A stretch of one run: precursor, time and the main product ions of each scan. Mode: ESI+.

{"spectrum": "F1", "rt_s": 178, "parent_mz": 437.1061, "peaks": [
  {"mz": 371.0680, "intensity": 10000},
  {"mz": 279.0876, "intensity": 7886},
  {"mz": 335.0477, "intensity": 5415},
  {"mz": 204.0424, "intensity": 4978},
  {"mz": 353.0579, "intensity": 3442},
  {"mz": 156.0116, "intensity": 3142},
  {"mz": 124.0868, "intensity": 2546},
  {"mz": 372.0712, "intensity": 2539},
  {"mz": 186.0301, "intensity": 1614},
  {"mz": 108.0434, "intensity": 1418},
  {"mz": 317.0398, "intensity": 1356},
  {"mz": 298.0648, "intensity": 925},
  {"mz": 373.0622, "intensity": 862},
  {"mz": 187.0359, "intensity": 793},
  {"mz": 198.0504, "intensity": 751},
  {"mz": 125.0880, "intensity": 695},
  {"mz": 392.1458, "intensity": 695},
  {"mz": 280.0943, "intensity": 647},
  {"mz": 213.1105, "intensity": 598},
  {"mz": 281.0854, "intensity": 598},
  {"mz": 354.0608, "intensity": 570},
  {"mz": 205.0394, "intensity": 549}
]}

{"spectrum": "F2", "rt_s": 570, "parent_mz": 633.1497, "peaks": [
  {"mz": 633.1486, "intensity": 10000},
  {"mz": 357.0673, "intensity": 1160},
  {"mz": 356.0703, "intensity": 1143},
  {"mz": 301.0569, "intensity": 893},
  {"mz": 223.0617, "intensity": 735},
  {"mz": 299.0609, "intensity": 704},
  {"mz": 355.0708, "intensity": 667},
  {"mz": 225.0581, "intensity": 509},
  {"mz": 285.0089, "intensity": 334},
  {"mz": 361.0255, "intensity": 320},
  {"mz": 300.0608, "intensity": 313},
  {"mz": 284.8157, "intensity": 290},
  {"mz": 226.0459, "intensity": 273},
  {"mz": 358.0640, "intensity": 273},
  {"mz": 167.0564, "intensity": 260}
]}

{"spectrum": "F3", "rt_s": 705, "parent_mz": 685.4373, "peaks": [
  {"mz": 685.4357, "intensity": 10000}
]}

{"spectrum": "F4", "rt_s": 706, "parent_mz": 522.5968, "peaks": [
  {"mz": 522.5959, "intensity": 10000},
  {"mz": 215.9942, "intensity": 450}
]}

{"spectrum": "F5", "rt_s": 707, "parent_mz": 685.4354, "peaks": [
  {"mz": 685.4362, "intensity": 10000}
]}

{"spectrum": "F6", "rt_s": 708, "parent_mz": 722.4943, "peaks": [
  {"mz": 685.4355, "intensity": 10000},
  {"mz": 686.4388, "intensity": 2406},
  {"mz": 551.3267, "intensity": 1235},
  {"mz": 607.3920, "intensity": 759},
  {"mz": 495.2681, "intensity": 702},
  {"mz": 663.4537, "intensity": 665},
  {"mz": 552.3292, "intensity": 588},
  {"mz": 664.4583, "intensity": 505},
  {"mz": 608.4003, "intensity": 403}
]}

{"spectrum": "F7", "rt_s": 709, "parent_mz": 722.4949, "peaks": [
  {"mz": 685.4344, "intensity": 10000},
  {"mz": 686.4399, "intensity": 2341},
  {"mz": 551.3254, "intensity": 1284},
  {"mz": 607.3960, "intensity": 1103},
  {"mz": 663.4509, "intensity": 926},
  {"mz": 495.2689, "intensity": 782},
  {"mz": 148.9968, "intensity": 752},
  {"mz": 608.3917, "intensity": 434},
  {"mz": 552.3397, "intensity": 316},
  {"mz": 595.4662, "intensity": 313}
]}

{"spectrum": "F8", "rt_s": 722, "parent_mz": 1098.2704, "peaks": [
  {"mz": 1098.2720, "intensity": 10000},
  {"mz": 1094.7357, "intensity": 1049},
  {"mz": 1096.7368, "intensity": 825},
  {"mz": 1095.7222, "intensity": 814},
  {"mz": 1095.3877, "intensity": 803},
  {"mz": 1095.0270, "intensity": 636},
  {"mz": 1096.0800, "intensity": 602},
  {"mz": 309.2721, "intensity": 513}
]}

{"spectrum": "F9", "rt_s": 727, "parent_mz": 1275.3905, "peaks": [
  {"mz": 1275.3843, "intensity": 10000},
  {"mz": 309.2791, "intensity": 2041},
  {"mz": 1271.8346, "intensity": 876},
  {"mz": 227.1980, "intensity": 822},
  {"mz": 1272.5093, "intensity": 424},
  {"mz": 310.2814, "intensity": 399},
  {"mz": 1272.1757, "intensity": 379},
  {"mz": 1271.5023, "intensity": 313},
  {"mz": 1272.8329, "intensity": 260},
  {"mz": 1273.4095, "intensity": 237},
  {"mz": 265.2489, "intensity": 173}
]}

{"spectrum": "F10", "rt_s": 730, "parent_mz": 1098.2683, "peaks": [
  {"mz": 1098.2749, "intensity": 10000},
  {"mz": 309.2831, "intensity": 1074},
  {"mz": 1095.0552, "intensity": 857},
  {"mz": 1094.7266, "intensity": 848},
  {"mz": 1095.7351, "intensity": 834},
  {"mz": 1096.0571, "intensity": 758},
  {"mz": 1096.3984, "intensity": 744},
  {"mz": 1095.4012, "intensity": 546},
  {"mz": 1094.3895, "intensity": 528},
  {"mz": 1096.2314, "intensity": 379}
]}

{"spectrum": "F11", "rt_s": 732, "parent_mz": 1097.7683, "peaks": [
  {"mz": 1097.7699, "intensity": 10000},
  {"mz": 1094.7266, "intensity": 1619},
  {"mz": 1096.0601, "intensity": 1315},
  {"mz": 309.2754, "intensity": 929},
  {"mz": 1095.7651, "intensity": 910},
  {"mz": 1095.3917, "intensity": 695},
  {"mz": 1095.2578, "intensity": 544},
  {"mz": 1094.3916, "intensity": 480}
]}

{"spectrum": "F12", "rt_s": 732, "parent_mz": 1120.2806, "peaks": [
  {"mz": 1120.2832, "intensity": 10000},
  {"mz": 309.2802, "intensity": 966},
  {"mz": 1116.7780, "intensity": 851},
  {"mz": 1117.2877, "intensity": 746},
  {"mz": 1118.7683, "intensity": 616},
  {"mz": 1117.7605, "intensity": 611},
  {"mz": 1118.3116, "intensity": 446},
  {"mz": 1065.3722, "intensity": 396}
]}

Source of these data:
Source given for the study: food metagenome
Instrument: maXis
Preparation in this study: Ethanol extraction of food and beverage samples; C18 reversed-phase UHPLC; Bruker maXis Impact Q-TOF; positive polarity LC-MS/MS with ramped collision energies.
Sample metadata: extract: ethanol; material: food and beverage; method: C18 RP-UHPLC, Bruker maXis Impact Q-TOF, positive mode LC-MS/MS
Study: Global Foodomics dataset 3500
